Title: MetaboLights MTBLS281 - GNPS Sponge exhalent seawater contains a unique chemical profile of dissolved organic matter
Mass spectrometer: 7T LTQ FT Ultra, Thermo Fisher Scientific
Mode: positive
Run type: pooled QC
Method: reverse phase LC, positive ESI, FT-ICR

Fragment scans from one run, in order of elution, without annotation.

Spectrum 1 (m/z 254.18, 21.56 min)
148.063	10
179.979	9
197.088	35
198.047	100
204.188	29
205.214	6
212.209	7
226.039	7
236.103	39
237.206	7

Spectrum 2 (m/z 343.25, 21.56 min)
240.166	6
265.290	6
283.082	8
293.266	5
297.130	10
307.093	10
311.127	8
315.196	9
325.101	100
326.056	9

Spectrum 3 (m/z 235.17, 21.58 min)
161.067	6
175.216	18
179.027	47
189.133	18
190.941	6
193.113	13
207.140	14
217.044	100
218.107	7
219.975	5

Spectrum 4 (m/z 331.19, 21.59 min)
203.046	6
267.195	9
271.128	7
271.959	5
285.279	16
287.074	8
295.199	18
303.129	9
313.141	100
314.133	10

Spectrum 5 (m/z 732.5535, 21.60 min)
335.150	8
378.416	9
476.299	23
496.399	11
560.578	15
593.383	14
650.517	9
661.311	9
714.198	33
732.553	100

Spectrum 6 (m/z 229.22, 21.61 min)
104.847	11
130.064	31
150.908	41
169.049	10
173.131	6
187.096	7
193.229	8
196.976	18
201.060	15
211.032	100

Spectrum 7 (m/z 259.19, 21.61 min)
129.008	27
146.909	56
199.033	7
202.951	7
213.039	12
216.942	7
223.143	5
231.057	12
240.980	100
242.047	7

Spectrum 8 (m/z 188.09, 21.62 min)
59.893	4
83.919	5
110.042	7
125.969	31
129.084	7
142.086	10
146.119	12
152.185	5
169.975	100
171.130	4

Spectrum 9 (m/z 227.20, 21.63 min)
94.886	19
108.998	34
120.951	10
134.964	28
149.054	10
170.984	12
180.968	13
185.062	9
191.132	48
208.992	100

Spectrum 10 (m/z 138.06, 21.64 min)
68.981	4
82.021	5
84.041	2
96.000	100
97.070	21
109.968	12
111.040	9
119.946	17
121.039	7

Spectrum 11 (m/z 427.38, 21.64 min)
269.028	17
287.083	6
367.042	10
369.324	6
381.102	14
383.075	6
391.354	10
395.263	8
409.093	100
410.024	11

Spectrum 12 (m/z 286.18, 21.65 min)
166.991	9
184.014	100
185.093	14
226.236	8
240.011	8
241.220	8
250.184	6
258.214	8
268.114	75
269.154	8
